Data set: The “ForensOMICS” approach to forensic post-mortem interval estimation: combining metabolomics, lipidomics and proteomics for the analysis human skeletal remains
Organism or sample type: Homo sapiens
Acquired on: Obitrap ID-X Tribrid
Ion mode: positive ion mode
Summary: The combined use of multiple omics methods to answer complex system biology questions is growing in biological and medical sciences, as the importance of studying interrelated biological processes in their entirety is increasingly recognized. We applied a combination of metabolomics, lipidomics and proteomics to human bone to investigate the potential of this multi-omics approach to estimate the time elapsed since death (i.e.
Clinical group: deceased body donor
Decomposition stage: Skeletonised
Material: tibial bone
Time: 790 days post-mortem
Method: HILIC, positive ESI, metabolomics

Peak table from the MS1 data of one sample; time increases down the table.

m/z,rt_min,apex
690.995,4.20,1.0e5
508.456,4.20,1.0e5
311.170,4.20,8.9e4
793.061,4.20,8.9e4
384.224,4.20,8.8e4
524.450,4.20,8.5e4
496.419,4.20,8.5e4
363.165,4.20,8.2e4
609.385,4.20,7.7e4
568.476,4.20,7.7e4
463.227,4.20,7.6e4
776.483,4.20,6.9e4
665.795,4.20,6.5e4
877.662,4.20,6.4e4
327.380,4.20,6.3e4
428.249,4.20,6.2e4
600.381,4.20,5.7e4
172.040,4.20,5.5e4
946.651,4.20,5.3e4
584.471,4.20,5.0e4
392.373,4.20,5.0e4
370.208,4.20,4.5e4
716.434,4.20,4.5e4
274.273,4.20,4.4e4
300.154,4.21,2.0e5
537.675,4.21,1.8e5
577.364,4.21,1.7e5
660.984,4.21,1.2e5
539.382,4.21,1.2e5
622.102,4.21,1.1e5
549.061,4.21,1.0e5
483.877,4.21,9.3e4
150.058,4.21,9.1e4
113.107,4.21,7.4e4
594.945,4.21,7.4e4
187.107,4.21,7.0e4
651.119,4.21,6.9e4
614.481,4.21,6.0e4
492.376,4.21,5.7e4
154.097,4.21,5.2e4
155.117,4.21,5.1e4
103.086,4.21,5.0e4
275.102,4.22,9.8e4
464.298,4.22,9.3e4
489.242,4.22,7.0e4
578.745,4.22,4.8e4
156.076,4.23,2.6e5
173.461,4.23,2.3e5
139.047,4.23,1.8e5
700.555,4.23,1.1e5
467.260,4.23,1.0e5
749.036,4.23,9.8e4
130.162,4.23,7.5e4
329.181,4.23,7.4e4
480.425,4.23,7.3e4
452.394,4.23,6.7e4
282.144,4.23,6.5e4
666.128,4.23,6.0e4
602.942,4.23,6.0e4
349.183,4.23,5.9e4
564.071,4.23,5.8e4
946.150,4.23,5.7e4
393.209,4.23,5.4e4
313.150,4.23,5.4e4
178.122,4.23,4.9e4
377.326,4.23,4.8e4
210.080,4.23,4.7e4
158.128,4.24,1.5e5
554.058,4.24,9.5e4
467.801,4.24,6.1e4
356.192,4.24,6.0e4
217.105,4.24,5.5e4
624.955,4.24,5.3e4
325.148,4.24,5.1e4
365.180,4.25,4.4e4
770.547,4.26,2.9e5
563.067,4.26,2.9e5
669.322,4.26,2.8e5
684.560,4.26,1.9e5
816.637,4.26,1.9e5
315.165,4.26,1.8e5
756.531,4.26,1.7e5
312.154,4.26,1.6e5
920.684,4.26,1.5e5
616.957,4.26,1.4e5
322.136,4.26,1.4e5
243.133,4.26,1.4e5
351.163,4.26,1.4e5
721.504,4.26,1.3e5
788.606,4.26,1.3e5
656.529,4.26,1.3e5
265.115,4.26,1.2e5
583.743,4.26,1.2e5
568.733,4.26,1.2e5
523.668,4.26,1.1e5
668.982,4.26,1.1e5
864.035,4.26,1.1e5
924.137,4.26,1.0e5
445.287,4.26,1.0e5
570.456,4.26,1.0e5
508.992,4.26,1.0e5
800.559,4.26,1.0e5
848.511,4.26,9.5e4
887.604,4.26,9.4e4
713.006,4.26,9.0e4
357.176,4.26,8.8e4
760.459,4.26,8.3e4
804.488,4.26,8.2e4
640.737,4.26,8.1e4
735.020,4.26,7.8e4
833.635,4.26,7.8e4
519.376,4.26,7.7e4
183.112,4.26,7.7e4
666.466,4.26,7.6e4
540.445,4.26,7.4e4
967.660,4.26,7.3e4
902.625,4.26,7.3e4
196.074,4.26,6.7e4
842.022,4.26,6.4e4
688.482,4.26,6.2e4
157.060,4.26,4.8e4
300.201,4.27,1.6e5
124.086,4.27,1.4e5
621.768,4.27,1.2e5
110.060,4.27,1.1e5
533.339,4.27,9.5e4
337.148,4.27,5.9e4
844.582,4.27,5.0e4
284.160,4.27,4.4e4
378.174,4.29,8.4e4
611.720,4.29,6.1e4
455.260,4.30,6.6e4
238.118,4.30,6.2e4
863.533,4.30,5.1e4
436.216,4.30,4.5e4
173.460,4.31,2.0e5
158.092,4.31,1.7e5
114.102,4.31,1.3e5
240.095,4.31,9.3e4
184.107,4.31,8.3e4
414.234,4.31,5.2e4
252.095,4.33,5.4e4
128.106,4.34,3.1e5
111.091,4.34,9.6e4
281.123,4.34,7.5e4
577.867,4.34,7.4e4
637.112,4.34,7.3e4
440.249,4.34,4.7e4
583.408,4.35,9.3e4
762.531,4.37,1.3e5
578.412,4.37,1.3e5
100.087,4.37,7.9e4
754.473,4.37,7.0e4
888.109,4.37,7.0e4
494.441,4.37,6.4e4
532.239,4.37,6.3e4
815.075,4.37,6.0e4
784.488,4.37,5.4e4
115.075,4.39,1.7e5
252.108,4.39,9.0e4
625.727,4.39,6.8e4
363.165,4.39,6.0e4
279.069,4.39,5.1e4
132.101,4.41,1.6e5
597.045,4.41,4.5e4
666.129,4.41,4.5e4
491.373,4.42,2.2e5
371.192,4.42,2.1e5
459.084,4.42,2.0e5
307.137,4.42,1.7e5
461.082,4.42,1.4e5
418.058,4.42,1.3e5
285.155,4.42,1.2e5
158.092,4.42,1.2e5
525.043,4.42,1.2e5
523.046,4.42,9.9e4
479.308,4.42,9.6e4
401.261,4.42,9.4e4
534.386,4.42,8.8e4
156.113,4.42,7.6e4
680.476,4.42,7.4e4
763.533,4.42,7.4e4
268.128,4.42,7.0e4
240.041,4.42,6.9e4
420.056,4.42,6.6e4
192.159,4.42,6.3e4
393.174,4.42,5.9e4
727.524,4.42,5.9e4
946.149,4.42,5.8e4
343.031,4.42,5.1e4
238.058,4.45,8.2e4
242.113,4.45,4.5e4
183.076,4.46,3.0e5
709.443,4.46,2.6e5
577.742,4.46,2.4e5
948.716,4.46,2.4e5
624.454,4.46,2.1e5
687.932,4.46,1.7e5
296.043,4.46,1.6e5
821.568,4.46,1.5e5
